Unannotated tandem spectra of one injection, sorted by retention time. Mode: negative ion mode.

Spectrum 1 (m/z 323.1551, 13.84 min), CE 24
323.154 999
255.234 485
61.987 323
287.173 219
267.919 201
50.922 151

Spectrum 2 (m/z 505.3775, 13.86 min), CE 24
59.013 999
459.326 215
460.332 110
445.354 66
92.074 58
474.158 48

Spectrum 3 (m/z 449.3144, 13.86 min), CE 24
61.987 999
146.965 788
78.032 568
121.107 556
112.974 550

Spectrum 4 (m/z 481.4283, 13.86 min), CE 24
83.049 999
481.427 238
61.987 195
92.077 105
92.072 103
146.965 102
130.023 90
127.945 84
52.911 71

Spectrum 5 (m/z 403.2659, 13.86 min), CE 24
403.264 999
92.075 328
61.987 255
269.034 137
104.086 130
400.065 129
134.927 118

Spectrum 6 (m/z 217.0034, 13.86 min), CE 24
61.987 999
171.885 940
59.012 540
170.887 431
215.009 311
217.003 240
174.992 222
215.052 205
125.891 184
154.947 151
92.076 132
94.100 103
83.024 92

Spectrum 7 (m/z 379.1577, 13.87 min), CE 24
311.169 999
312.173 165
297.154 138
61.987 115
146.965 55
166.959 54

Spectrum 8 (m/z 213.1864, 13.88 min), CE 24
213.186 999
61.987 729
180.033 266
59.012 245
197.991 192
168.989 175
124.958 164
167.872 104
211.170 96
180.858 93
126.978 86
100.138 76

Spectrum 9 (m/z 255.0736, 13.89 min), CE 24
253.218 999

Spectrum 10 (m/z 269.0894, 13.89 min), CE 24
59.013 999
92.076 297
267.235 200
237.872 151
61.987 118
73.068 114
236.869 113
235.006 103

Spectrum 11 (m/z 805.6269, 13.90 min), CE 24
627.520 999
281.251 826
628.526 647
255.234 470
759.614 421
760.616 328
92.074 224
158.976 189
391.410 151
102.858 131
77.883 115

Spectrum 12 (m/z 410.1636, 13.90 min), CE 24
325.185 999
326.188 262
61.987 220
352.840 108
92.076 101
410.159 99
396.011 86
387.359 80
319.187 80
87.885 78
344.753 76
395.364 69

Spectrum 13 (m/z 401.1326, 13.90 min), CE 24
269.035 999
270.036 277
210.754 201
343.012 184
88.871 177
60.910 138

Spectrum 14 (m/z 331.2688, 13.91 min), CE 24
331.270 999
112.985 256
174.961 204
123.874 198
232.808 188
155.802 187

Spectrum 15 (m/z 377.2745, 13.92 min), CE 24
146.965 999
105.137 907
66.083 812

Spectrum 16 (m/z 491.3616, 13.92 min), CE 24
61.987 999
146.965 845
92.073 769
311.170 733
154.835 564
93.038 543
59.953 473

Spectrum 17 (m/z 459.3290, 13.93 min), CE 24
459.328 999
51.037 52
88.955 29
146.965 28
61.987 28
75.013 25
96.943 21

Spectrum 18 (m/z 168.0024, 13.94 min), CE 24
83.024 999
61.987 833
59.012 358
58.892 45

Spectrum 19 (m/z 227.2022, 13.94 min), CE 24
227.202 999
61.987 234
59.012 146
92.074 100
115.919 55
210.853 40
184.169 34

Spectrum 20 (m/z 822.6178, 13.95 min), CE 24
61.987 999
431.923 45
119.889 43

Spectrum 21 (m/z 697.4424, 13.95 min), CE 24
505.320 999
92.076 567
637.415 529
560.223 377
56.940 296

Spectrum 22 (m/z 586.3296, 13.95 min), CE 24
61.987 999
255.235 213
329.861 167
342.968 152
125.908 140
50.023 117
79.942 112

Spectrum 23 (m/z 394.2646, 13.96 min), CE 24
59.013 999
311.169 657
325.185 595
61.987 401
312.173 175
326.188 163
60.016 138
92.074 113
52.981 61

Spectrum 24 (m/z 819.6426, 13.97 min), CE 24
281.250 999
627.525 739
628.522 658
255.233 548
759.615 464
760.616 263
650.122 216
579.626 214
412.488 196
282.253 177
111.008 175
116.957 169
199.145 167
400.003 165
601.345 164
145.860 156
155.062 152
143.090 150

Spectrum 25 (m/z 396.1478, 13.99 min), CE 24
311.170 999
61.987 359
312.172 299
339.202 104
396.150 85
92.074 77
312.142 73
70.989 70
273.071 70
243.840 70
362.715 68
165.143 61

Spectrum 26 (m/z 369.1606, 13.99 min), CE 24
311.169 999
61.987 652
92.073 561
367.358 422
146.966 328
82.083 237
275.262 230
67.979 204
79.994 197

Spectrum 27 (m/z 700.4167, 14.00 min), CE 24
61.987 999
92.076 197
605.688 67
242.797 58
92.070 57
98.029 56
73.033 53
92.004 52

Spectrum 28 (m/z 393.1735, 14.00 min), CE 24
59.013 999
325.186 291
311.171 127
61.987 120
326.189 56
312.173 41

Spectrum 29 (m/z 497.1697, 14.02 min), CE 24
497.168 999
92.075 441
61.987 242
237.969 194
171.984 184
113.083 175
368.149 164
228.735 162
165.918 156

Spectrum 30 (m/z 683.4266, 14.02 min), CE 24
505.322 999
506.324 288
637.415 250
92.076 202
432.017 192
59.043 144

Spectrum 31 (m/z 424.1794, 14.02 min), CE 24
339.201 999
61.987 257
340.205 237
424.179 124
285.836 112
164.978 96
57.062 86

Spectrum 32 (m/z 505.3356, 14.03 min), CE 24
59.013 999
459.327 171
460.331 80
445.354 79
446.359 41
302.209 41
339.201 40

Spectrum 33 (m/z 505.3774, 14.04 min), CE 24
59.013 999
459.330 215
445.353 55
92.076 45
146.965 43
460.333 41

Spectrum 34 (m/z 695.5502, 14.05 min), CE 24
83.049 999
649.428 204
92.076 180
146.965 165
605.393 158
61.987 153
397.852 150
520.931 149
107.031 147
632.035 144
212.882 143
465.001 142
505.107 135
212.862 132
88.986 124
64.902 112

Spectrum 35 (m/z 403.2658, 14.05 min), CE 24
403.265 999
61.987 487
269.035 402
278.009 190
271.033 187
365.674 184
92.075 155
54.078 125

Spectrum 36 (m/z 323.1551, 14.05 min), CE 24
323.151 999
255.234 645
61.987 490
114.018 246
161.991 241
293.724 229
233.801 198

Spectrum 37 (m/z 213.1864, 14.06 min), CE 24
213.186 999
61.987 720
59.012 201
124.958 200
168.989 166
197.991 164
180.033 148
167.872 113
180.152 87
211.133 78
83.024 68

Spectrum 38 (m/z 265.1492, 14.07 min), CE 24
265.148 999
61.987 228
96.959 146
112.985 131
180.033 125
83.024 100
127.001 92

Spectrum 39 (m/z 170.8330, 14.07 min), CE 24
170.833 999
168.835 395
59.013 238
61.987 150
168.989 125
89.023 122
127.112 98
125.892 80
169.087 73
153.092 59
92.075 53
127.075 41
95.867 40
165.985 37
55.039 29

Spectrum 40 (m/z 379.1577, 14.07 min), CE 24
311.170 999
312.173 189
297.154 133
61.987 97
355.170 63
129.975 61
53.071 52
53.074 48

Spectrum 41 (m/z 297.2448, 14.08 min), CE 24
297.244 999
183.012 374
209.136 172
61.987 171
117.121 168
79.115 146
70.926 140

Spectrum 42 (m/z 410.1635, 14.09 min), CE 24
325.185 999
326.188 350
61.987 280
410.161 159
92.074 129
268.203 117
340.198 108
267.962 106
358.121 105
92.079 100
133.947 97
64.974 90

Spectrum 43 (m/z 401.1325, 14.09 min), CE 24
269.034 999
92.077 517
270.038 314
61.987 260
242.146 233
307.141 217
209.222 216
268.190 215

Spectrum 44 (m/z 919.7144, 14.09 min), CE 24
741.608 999
158.975 566
115.919 496
742.611 458
807.740 347
572.937 337
350.893 311
776.375 303
229.844 296
100.932 295
597.034 293
303.971 288
83.024 244

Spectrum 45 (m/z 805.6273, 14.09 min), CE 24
281.250 999
255.233 763
627.523 752
628.524 347
759.618 289
744.552 213
282.254 207
256.239 136
745.559 128
111.097 87
61.987 83
402.995 80
288.758 79
155.134 74

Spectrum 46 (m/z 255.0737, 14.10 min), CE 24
253.218 999
61.987 293

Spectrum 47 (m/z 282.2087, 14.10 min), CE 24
282.209 999
264.197 419
97.015 376
61.987 308
94.958 194
213.272 194
56.954 176
52.907 148

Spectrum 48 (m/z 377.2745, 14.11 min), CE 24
92.072 999
61.987 857
129.975 767
121.903 588

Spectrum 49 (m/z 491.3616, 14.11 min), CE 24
92.074 999
325.187 615
61.987 608
146.966 589
460.384 527
90.016 514

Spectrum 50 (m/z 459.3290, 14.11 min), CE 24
459.329 999
51.037 45
452.538 33
129.974 31
275.191 29
51.035 25
69.980 25
54.967 24

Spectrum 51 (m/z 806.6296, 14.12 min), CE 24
627.525 999
281.249 767
255.232 636
628.526 450
760.621 413
282.254 275
629.525 199
187.965 165
256.237 146
296.860 145
374.832 143
334.409 136
111.849 132
65.091 123

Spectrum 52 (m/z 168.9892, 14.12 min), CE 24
83.024 999
61.987 915
168.989 275
59.012 262
90.922 79
125.096 78

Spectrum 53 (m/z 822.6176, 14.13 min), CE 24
61.987 999
92.076 53

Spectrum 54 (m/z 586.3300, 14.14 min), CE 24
61.987 999
255.234 261
237.115 135
331.214 131
64.961 110
55.043 101

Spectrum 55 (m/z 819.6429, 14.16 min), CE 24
627.523 999
281.250 889
255.233 441
628.525 411
759.612 286
760.615 191
282.253 189
57.974 180
744.557 164
416.672 132
166.148 119
59.012 111

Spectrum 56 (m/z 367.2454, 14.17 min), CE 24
61.987 999
297.154 635
141.865 440
292.855 429
129.132 389
255.779 383
90.893 365
193.960 352
64.891 314

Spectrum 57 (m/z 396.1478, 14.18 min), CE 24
311.170 999
312.173 307
61.987 284
339.202 149
92.077 90
92.072 82
295.005 72
111.053 64
189.121 62
64.940 56

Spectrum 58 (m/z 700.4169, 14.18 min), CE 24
61.987 999
307.766 63
165.025 61
124.953 55
137.146 54

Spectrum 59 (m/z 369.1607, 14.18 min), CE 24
311.170 999
92.077 556
61.987 555
92.071 472
367.361 395
206.836 259
151.011 253
159.851 247
50.078 231

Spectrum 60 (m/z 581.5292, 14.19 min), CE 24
146.965 999
61.987 551
239.129 523
326.240 449
212.271 384

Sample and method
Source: Homo sapiens
Acquired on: Thermo Q Exactive Orbitrap
Preparation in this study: Cells extracted with cold methanol (2e6 cells/mL), 30 min at -20C, clarified by centrifugation. Reversed-phase UPLC HSS T3, Q Exactive Orbitrap, top10 DDA, positive and negative modes; LipidSearch.
Run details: genotype: IFITM3 overexpression; strain: K562; material: cultured cells; chromatography: Reversed phase; ACQUITY UPLC HSS T3 (150 x 2.1mm,1.8um); group: K562 Oe-IFITM3
Dataset: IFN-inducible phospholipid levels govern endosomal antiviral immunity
